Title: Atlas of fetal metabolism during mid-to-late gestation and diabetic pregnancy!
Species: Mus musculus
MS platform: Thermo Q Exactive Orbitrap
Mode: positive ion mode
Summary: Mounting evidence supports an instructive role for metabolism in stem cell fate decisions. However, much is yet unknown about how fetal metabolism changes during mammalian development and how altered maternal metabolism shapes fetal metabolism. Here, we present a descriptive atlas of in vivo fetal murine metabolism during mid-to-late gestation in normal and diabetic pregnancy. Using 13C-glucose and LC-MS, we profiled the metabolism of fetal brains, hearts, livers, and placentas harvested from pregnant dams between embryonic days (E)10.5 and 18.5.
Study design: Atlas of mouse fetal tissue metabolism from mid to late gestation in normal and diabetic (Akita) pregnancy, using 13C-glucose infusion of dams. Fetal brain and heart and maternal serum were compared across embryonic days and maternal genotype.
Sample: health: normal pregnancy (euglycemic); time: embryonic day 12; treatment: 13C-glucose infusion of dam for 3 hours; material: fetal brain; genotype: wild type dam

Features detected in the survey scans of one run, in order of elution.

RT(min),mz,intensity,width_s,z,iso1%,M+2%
18.93,591.7243,8.2e3,41,-,-,-
18.93,866.5981,7.8e3,31,-,-,-
18.93,764.6350,7.3e3,42,-,-,-
18.93,148.0965,6.9e3,257,-,-,-
18.99,160.8486,3.1e4,27,-,-,-
18.99,576.6987,1.7e4,55,-,-,-
18.99,157.9793,1.7e4,79,-,-,-
18.99,862.5914,1.4e4,49,-,-,-
18.99,742.6574,1.3e4,28,-,-,-
18.99,944.5749,1.3e4,28,1,49,93
18.99,824.6366,1.2e4,52,-,-,-
18.99,678.6526,1.1e4,52,-,-,-
18.99,798.5922,1.0e4,38,-,-,-
18.99,733.6712,9.8e3,28,-,-,-
18.99,698.6360,8.8e3,45,-,-,-
19.05,711.6574,1.0e4,38,-,-,-
19.05,700.6663,7.9e3,31,-,-,-
19.16,212.0712,8.2e3,28,-,-,-
19.16,132.0767,6.0e3,59,-,-,-
19.22,118.0820,4.3e3,185,-,-,-
19.28,212.1374,1.0e4,65,-,-,-
19.28,876.5669,6.4e3,35,-,-,-
19.34,151.0864,4.4e3,87,-,-,-
19.45,212.1304,2.0e4,21,-,-,-
19.45,198.0067,5.2e3,49,-,-,-
19.51,212.0119,4.8e4,17,-,-,-
19.51,254.8644,2.2e4,73,-,-,-
19.51,336.8096,1.7e4,38,-,-,-
19.51,418.7550,9.8e3,48,-,-,-
19.51,118.0509,7.0e3,70,-,-,-
19.51,778.6091,6.6e3,24,-,-,-
19.51,101.0712,5.5e3,168,-,-,-
19.57,332.7879,1.1e4,34,-,-,-
19.57,454.7236,9.0e3,31,-,-,-
19.57,387.9621,7.2e3,38,-,-,-
19.57,292.8295,5.8e3,21,-,-,-
19.57,374.7746,5.4e3,20,-,-,-
19.57,228.8849,5.2e3,27,-,-,-
19.57,256.8622,4.7e3,24,-,-,-
19.57,118.0907,4.3e3,105,-,-,-
19.57,142.1225,4.1e3,17,-,-,-
19.57,171.1203,3.8e3,31,-,-,-
19.62,250.8428,2.1e4,38,-,-,-
19.62,234.8651,1.7e4,38,-,-,-
19.62,290.8313,1.3e4,34,-,-,-
19.62,372.7773,1.1e4,38,-,-,-
19.62,236.8630,7.2e3,38,-,-,-
19.62,250.0935,7.0e3,35,-,-,-
19.62,520.6928,6.1e3,38,-,-,-
19.62,536.6675,5.8e3,21,-,-,-
19.62,189.1482,4.4e3,63,-,-,-
19.62,188.0916,4.4e3,20,-,-,-
19.62,112.0759,4.4e3,21,-,-,-
19.62,174.9172,4.2e3,17,-,-,-
19.68,332.8410,1.0e4,38,-,-,-
19.68,212.8515,9.6e3,38,-,-,-
19.68,438.7491,8.9e3,38,-,-,-
19.68,294.8852,5.6e3,21,-,-,-
19.68,252.8406,5.5e3,17,-,-,-
19.68,358.8004,4.9e3,13,-,-,-
19.68,271.2260,4.3e3,56,-,-,-
19.74,356.8029,1.3e4,38,-,-,-
19.74,320.8359,1.1e4,76,-,-,-
19.74,250.8962,1.1e4,35,-,-,-
19.74,410.8185,9.6e3,28,-,-,-
19.74,174.8957,9.0e3,76,-,-,-
19.74,212.1114,8.7e3,136,-,-,-
19.74,118.1211,6.7e3,56,-,-,-
19.74,235.9025,5.5e3,35,-,-,-
19.74,282.8800,5.2e3,17,-,-,-
19.74,249.9468,4.4e3,21,-,-,-
19.79,212.0598,5.1e4,77,-,-,-
19.79,152.9199,2.6e4,83,-,-,-
19.79,194.8766,2.6e4,83,-,-,-
19.79,274.8577,1.6e4,31,-,-,-
19.79,316.8145,1.3e4,31,-,-,-
19.79,372.8625,8.5e3,24,-,-,-
19.79,428.8212,7.7e3,21,-,-,-
19.79,422.7747,7.1e3,38,-,-,-
19.79,118.0727,6.0e3,81,-,-,-
19.79,276.8556,5.9e3,24,-,-,-
19.79,371.9884,5.7e3,21,-,-,-
19.79,504.7195,5.5e3,17,-,-,-
19.79,492.7654,5.5e3,17,-,-,-
19.79,253.1467,4.9e3,35,-,-,-
19.79,196.1176,4.7e3,98,-,-,-
19.79,354.8233,4.1e3,14,-,-,-
19.85,212.0110,4.5e4,25,-,-,-
19.85,218.8911,3.0e4,24,-,-,-
19.85,234.8693,2.3e4,25,-,-,-
19.85,328.8650,1.4e4,25,-,-,-
19.85,258.8838,1.4e4,28,-,-,-
19.85,394.8450,1.3e4,25,-,-,-
19.85,196.8779,1.1e4,28,-,-,-
19.85,212.9406,8.0e3,38,-,-,-
19.85,316.8675,7.5e3,21,-,-,-
19.85,212.0691,7.2e3,25,-,-,-
19.85,200.9350,7.1e3,25,-,-,-
19.85,244.9247,6.6e3,25,-,-,-
19.85,198.1231,6.1e3,129,-,-,-
19.85,328.8733,6.0e3,18,-,-,-
19.91,212.1273,5.0e4,49,-,-,-
19.91,266.8650,2.6e4,25,-,-,-
19.91,178.9027,2.2e4,39,-,-,-
19.91,272.0323,1.7e4,38,-,-,-
19.91,211.9568,1.3e4,42,-,-,-
19.91,300.8406,1.3e4,21,-,-,-
19.91,222.9169,1.0e4,25,-,-,-
19.91,158.9217,1.0e4,46,-,-,-
19.91,235.9564,9.7e3,42,-,-,-
19.91,234.9222,9.6e3,35,-,-,-
19.91,220.8893,8.9e3,35,-,-,-
19.91,454.8117,7.7e3,28,-,-,-
19.91,228.0063,7.3e3,25,-,-,-
19.91,278.9114,6.4e3,32,-,-,-
19.91,218.0417,6.2e3,35,-,-,-
19.91,406.8505,6.1e3,14,-,-,-
19.97,209.0685,8.3e4,77,1,8,7
19.97,142.0263,3.9e4,38,-,-,-
19.97,136.9460,2.1e4,39,-,-,-
19.97,289.9333,2.0e4,35,-,-,-
19.97,146.9254,1.6e4,35,-,-,-
19.97,219.9290,1.3e4,42,-,-,-
19.97,356.8888,1.2e4,42,-,-,-
19.97,290.9171,1.0e4,32,-,-,-
19.97,322.9017,5.7e3,18,-,-,-
19.97,313.9329,5.6e3,28,-,-,-
19.97,266.9064,5.5e3,18,-,-,-
19.97,394.8734,4.7e3,25,-,-,-
19.97,356.0145,4.2e3,14,-,-,-
20.03,184.9197,5.3e4,39,-,-,-
20.03,202.9176,2.9e4,32,-,-,-
20.03,218.8953,2.5e4,39,-,-,-
20.03,250.8911,1.3e4,35,-,-,-
20.03,390.8763,1.2e4,49,-,-,-
20.03,434.8665,1.2e4,39,-,-,-
20.03,367.9103,9.6e3,53,-,-,-
20.03,180.9038,9.5e3,32,-,-,-
20.03,312.8909,7.0e3,35,-,-,-
20.03,73.0654,5.4e3,216,-,-,-
20.03,228.9097,4.9e3,21,-,-,-
20.03,391.9102,3.8e3,14,-,-,-
20.09,242.9099,1.4e4,32,-,-,-
20.09,312.8992,1.2e4,39,-,-,-
20.09,438.8381,1.1e4,98,-,-,-
20.09,284.8667,9.1e3,39,-,-,-
20.09,378.8730,9.0e3,168,-,-,-
20.09,308.8813,6.3e3,32,-,-,-
20.09,117.1024,5.6e3,219,-,-,-
20.09,468.2425,4.7e3,175,-,-,-
20.15,212.0138,6.3e4,84,-,-,-
20.15,212.1351,1.1e4,70,-,-,-
20.15,204.9152,8.2e3,28,-,-,-
20.15,118.0510,6.7e3,178,-,-,-
20.15,200.2008,4.2e3,46,-,-,-
20.15,169.0857,3.7e3,28,-,-,-
20.21,175.1187,8.3e3,219,-,-,-
20.21,184.9610,6.7e3,164,-,-,-
20.26,274.9355,5.0e3,88,-,-,-
20.33,120.0236,1.6e4,219,-,-,-
20.33,212.0740,1.3e4,223,-,-,-
20.33,212.1180,1.1e4,42,-,-,-
20.33,234.9174,9.7e3,150,-,-,-
20.33,144.0428,7.0e3,202,-,-,-
20.33,180.9638,5.4e3,150,-,-,-
20.33,340.0403,4.5e3,84,-,-,-
20.33,199.0141,4.0e3,53,-,-,-
20.33,204.1594,3.8e3,77,-,-,-
20.33,358.8869,3.5e3,21,-,-,-
20.39,212.1297,5.7e4,42,1,7,-
20.39,145.0186,2.3e4,267,-,-,-
20.39,218.9482,1.9e4,164,-,-,-
20.39,422.8630,9.3e3,174,-,-,-
20.39,206.1022,5.0e3,209,-,-,-
20.39,205.1180,4.5e3,21,-,-,-
20.39,188.0916,4.4e3,102,-,-,-
20.39,171.1202,4.1e3,21,-,-,-
20.39,215.1569,4.0e3,35,-,-,-
20.39,160.1079,3.5e3,21,-,-,-
20.44,168.9458,4.4e4,174,-,-,-
20.44,362.8968,9.2e3,160,-,-,-
20.44,384.2196,4.3e3,32,-,-,-
20.44,132.0766,4.0e3,18,-,-,-
20.44,207.0724,3.6e3,56,-,-,-
20.50,228.9503,8.9e3,167,-,-,-
20.50,296.9172,5.3e3,108,-,-,-
20.50,447.3456,4.7e3,133,-,-,-
20.50,213.0160,4.5e3,81,-,-,-
20.56,257.1521,3.2e4,150,-,-,-
20.56,100.0396,4.1e3,32,-,-,-
20.62,219.9824,3.1e4,167,-,-,-
20.62,164.9298,1.3e4,167,-,-,-
20.62,133.0970,6.0e3,219,-,-,-
20.62,244.9328,4.6e3,49,-,-,-
20.62,174.1487,4.0e3,77,-,-,-
20.62,139.0752,3.6e3,56,-,-,-
20.68,142.9479,2.0e4,177,-,-,-
20.68,212.0704,1.0e4,133,-,-,-
20.68,262.9374,6.1e3,153,-,-,-
20.68,143.0701,4.8e3,88,-,-,-
20.68,161.0498,4.4e3,74,-,-,-
20.68,180.1015,4.1e3,14,-,-,-
20.68,80.0251,3.7e3,66,-,-,-
20.74,134.0809,5.1e3,101,-,-,-
20.74,250.9328,4.6e3,56,-,-,-
20.74,253.1468,4.1e3,28,-,-,-
20.74,216.1227,3.9e3,53,-,-,-
20.79,212.1752,6.3e4,35,-,-,-
20.79,226.1071,3.8e3,42,-,-,-
20.85,212.1372,1.6e4,175,-,-,-
20.85,538.8382,6.9e3,146,-,-,-
20.85,179.0102,3.9e3,38,-,-,-
20.91,118.0526,6.0e3,35,-,-,-
20.91,171.0534,5.1e3,98,-,-,-
20.91,142.1225,4.2e3,88,-,-,-
20.91,161.9985,3.8e3,59,-,-,-
20.97,296.9253,2.3e4,170,-,-,-
20.97,274.9587,7.4e3,167,-,-,-
20.97,423.1817,4.4e3,87,-,-,-
20.97,177.0857,3.8e3,81,-,-,-
20.97,175.1075,3.5e3,24,-,-,-
21.03,222.9459,8.6e3,164,-,-,-
21.03,129.0909,4.8e3,219,-,-,-
21.03,288.1950,4.1e3,31,-,-,-
21.03,206.1386,3.7e3,39,-,-,-
21.08,212.1775,6.6e4,42,-,-,-
21.08,212.0608,5.5e4,84,-,-,-
21.08,297.9594,3.0e4,180,-,-,-
21.08,212.1082,1.7e4,143,-,-,-
21.08,406.8864,8.3e3,160,-,-,-
21.08,337.9397,8.0e3,150,-,-,-
21.08,132.0767,4.3e3,28,-,-,-
21.08,187.1075,4.1e3,52,-,-,-
21.08,112.0507,3.7e3,56,-,-,-
21.14,198.0007,3.4e4,171,-,-,-
21.14,206.9434,6.7e3,157,-,-,-
21.14,282.9244,5.9e3,150,-,-,-
21.14,223.9795,5.5e3,136,-,-,-
21.14,299.9556,4.7e3,129,-,-,-
21.14,335.9061,4.4e3,59,-,-,-
21.20,256.9827,6.9e3,170,-,-,-
21.20,280.9831,5.7e3,143,-,-,-
21.20,180.1016,4.2e3,28,-,-,-
21.20,185.1535,3.7e3,21,-,-,-
21.26,273.9594,6.4e4,170,-,-,-
21.26,212.1269,5.4e4,38,-,-,-
21.26,180.0441,2.6e4,212,-,-,-
21.26,140.9713,2.2e4,167,-,-,-
21.26,340.9148,1.8e4,164,-,-,-
21.26,162.0703,1.4e4,212,-,-,-
21.26,216.0476,1.3e4,164,-,-,-
21.26,450.0095,6.2e3,146,-,-,-
21.26,321.9120,6.1e3,171,-,-,-
21.26,118.1003,5.6e3,80,-,-,-
21.26,458.8845,5.4e3,150,-,-,-
21.26,122.9698,5.3e3,132,-,-,-
21.26,352.9367,5.0e3,150,-,-,-
21.26,220.9248,5.0e3,139,-,-,-
21.26,352.9201,4.7e3,98,-,-,-
21.26,154.0860,4.5e3,28,-,-,-
21.26,169.0857,4.2e3,63,-,-,-
21.26,177.1483,4.0e3,52,-,-,-
21.26,298.9211,3.6e3,18,-,-,-
21.26,201.9725,3.6e3,45,-,-,-
21.32,195.9826,3.3e4,167,-,-,-
21.32,418.8921,2.3e4,180,1,24,-
21.32,212.1140,1.5e4,38,-,-,-
21.32,178.9684,1.2e4,157,-,-,-
21.32,196.9666,1.2e4,167,-,-,-
21.32,437.8974,7.6e3,153,-,-,-
21.32,164.0915,7.3e3,223,-,-,-
21.32,218.9839,5.7e3,139,-,-,-
21.32,260.9426,4.7e3,49,-,-,-
21.32,432.8864,3.8e3,24,-,-,-
21.38,212.0907,9.3e4,17,-,-,-
21.38,212.1745,4.6e4,17,-,-,-
21.38,437.9238,7.6e3,150,-,-,-
21.38,382.1993,4.8e3,112,-,-,-
21.38,316.9903,4.6e3,143,-,-,-
21.43,212.1177,1.3e4,80,-,-,-
21.43,462.8820,4.3e3,52,-,-,-
21.43,150.0265,3.7e3,45,-,-,-
21.49,419.9141,6.5e3,150,-,-,-
21.49,76.0399,3.3e3,17,-,-,-
21.55,219.9708,6.4e3,150,-,-,-
21.55,191.0272,5.8e3,132,-,-,-
21.55,213.1804,4.7e3,59,-,-,-
21.55,116.1072,4.3e3,25,-,-,-
21.55,471.8820,4.2e3,42,-,-,-
21.55,298.9592,3.6e3,45,-,-,-
21.61,163.0291,2.4e4,223,-,-,-
21.61,251.9776,2.4e4,177,-,-,-
21.61,359.9211,8.3e3,160,-,-,-
21.61,257.9668,6.8e3,160,-,-,-
21.61,341.9373,4.8e3,45,-,-,-
21.61,415.9150,4.7e3,122,-,-,-
21.61,334.9602,4.5e3,59,-,-,-
21.61,250.9328,4.2e3,24,-,-,-
21.61,263.9600,4.1e3,38,-,-,-
21.61,161.0499,4.0e3,69,-,-,-
21.61,288.1949,3.9e3,76,-,-,-
21.67,197.0166,8.2e4,188,-,-,-
21.67,233.9672,1.7e4,170,-,-,-
21.67,165.0672,1.4e4,202,-,-,-
21.67,157.0283,1.3e4,181,-,-,-
21.67,180.0026,8.6e3,157,-,-,-
21.67,223.9539,5.6e3,150,-,-,-
21.67,278.9273,5.5e3,140,-,-,-
21.67,189.1483,4.5e3,115,-,-,-
21.72,212.0630,5.4e4,31,-,-,-
21.72,212.1216,1.2e4,69,-,-,-
21.72,203.0061,7.2e3,157,-,-,-
21.72,188.0241,6.2e3,206,-,-,-
21.72,275.9774,5.9e3,150,-,-,-
21.72,164.0244,5.9e3,161,-,-,-
21.72,275.9561,4.6e3,150,-,-,-
21.78,274.9933,2.8e4,180,-,-,-
21.78,269.0039,1.8e4,160,-,-,-
21.78,306.9277,7.2e3,153,-,-,-
21.84,212.1290,6.0e4,63,-,-,-
21.84,212.0594,5.2e4,24,-,-,-
21.84,173.0167,3.0e4,171,-,-,-
21.84,384.9043,7.5e3,160,-,-,-
21.84,183.0976,6.5e3,167,-,-,-
21.84,118.0525,5.4e3,24,-,-,-
21.84,118.0056,5.1e3,157,-,-,-
21.84,240.9180,3.8e3,28,-,-,-
21.84,226.0971,3.7e3,69,-,-,-
21.84,226.1071,3.6e3,38,-,-,-
21.89,374.9024,2.6e4,177,-,-,-
21.89,142.0054,2.0e4,171,-,-,-
21.89,294.0245,8.8e3,167,-,-,-
21.89,165.0704,6.9e3,171,-,-,-
21.89,198.9614,5.4e3,153,-,-,-
21.89,88.0582,4.8e3,171,-,-,-
21.89,445.0541,4.6e3,69,-,-,-
21.89,134.0810,4.5e3,66,-,-,-
21.89,379.8986,4.3e3,52,-,-,-
21.89,204.1594,4.1e3,17,-,-,-
21.95,346.9810,3.5e4,177,-,-,-
21.95,212.1145,1.1e4,35,-,-,-
21.95,102.0132,7.9e3,216,-,-,-
21.95,240.0476,7.1e3,164,-,-,-
21.95,360.9015,5.4e3,136,-,-,-
21.95,84.0813,5.2e3,108,-,-,-
21.95,260.9426,4.6e3,42,-,-,-
21.95,432.8861,4.1e3,21,-,-,-
22.01,155.9900,7.4e3,181,-,-,-
22.01,259.9622,4.8e3,136,-,-,-
22.01,371.1001,3.5e3,35,-,-,-
22.07,274.9433,1.8e4,164,-,-,-
22.07,138.0703,7.5e3,181,-,-,-
22.07,203.9933,7.1e3,150,-,-,-
22.07,217.9494,6.6e3,150,-,-,-
22.07,375.9244,5.5e3,122,-,-,-
22.07,118.0726,5.5e3,98,-,-,-
22.07,375.9018,4.2e3,41,-,-,-
22.13,119.0396,1.3e5,229,-,-,-
22.13,166.0642,1.7e4,208,-,-,-
22.13,277.9568,1.3e4,174,-,-,-
22.13,124.0411,1.0e4,188,-,-,-
22.13,143.0301,7.2e3,212,-,-,-
22.13,347.9805,5.6e3,146,-,-,-
22.13,342.2014,5.0e3,63,-,-,-
22.13,179.0102,4.4e3,59,-,-,-
22.13,300.2009,4.0e3,45,-,-,-
22.19,212.0623,5.8e4,21,-,-,-
22.19,141.0507,4.4e4,202,-,-,-
22.19,174.0007,2.9e4,167,-,-,-
22.19,282.9724,1.3e4,170,-,-,-
22.19,247.9824,1.2e4,160,-,-,-
22.19,260.9970,7.4e3,153,-,-,-
22.19,196.1175,5.1e3,97,-,-,-
22.19,199.0141,4.6e3,83,-,-,-
22.19,188.0915,4.5e3,52,-,-,-
22.19,189.1228,4.4e3,38,-,-,-
22.19,262.1237,4.0e3,45,-,-,-
22.25,195.9769,1.8e4,167,-,-,-
22.25,199.9957,1.7e4,160,-,-,-
22.25,95.0399,1.4e4,181,-,-,-
22.25,215.9732,1.2e4,160,-,-,-
22.25,140.0210,6.1e3,185,-,-,-
22.25,245.0194,5.9e3,143,-,-,-
22.25,124.0038,5.2e3,143,-,-,-
22.25,217.0064,4.8e3,115,-,-,-
22.25,198.0164,4.3e3,62,-,-,-
22.25,183.0270,4.1e3,24,-,-,-
22.25,335.9059,4.0e3,38,-,-,-
22.30,212.1251,3.5e4,35,-,-,-
22.30,281.9699,4.7e3,132,-,-,-
22.30,169.0468,4.3e3,77,-,-,-
22.30,541.0418,4.2e3,31,-,-,-
22.36,351.9365,4.0e4,177,-,-,-
22.36,250.9936,4.0e4,164,-,-,-
22.36,121.0189,3.2e4,219,-,-,-
22.36,162.0451,1.5e4,240,-,-,-
22.36,300.9223,1.4e4,164,-,-,-
22.36,139.0292,1.3e4,212,-,-,-
22.36,212.1386,1.2e4,41,-,-,-
22.36,168.0435,1.2e4,226,-,-,-
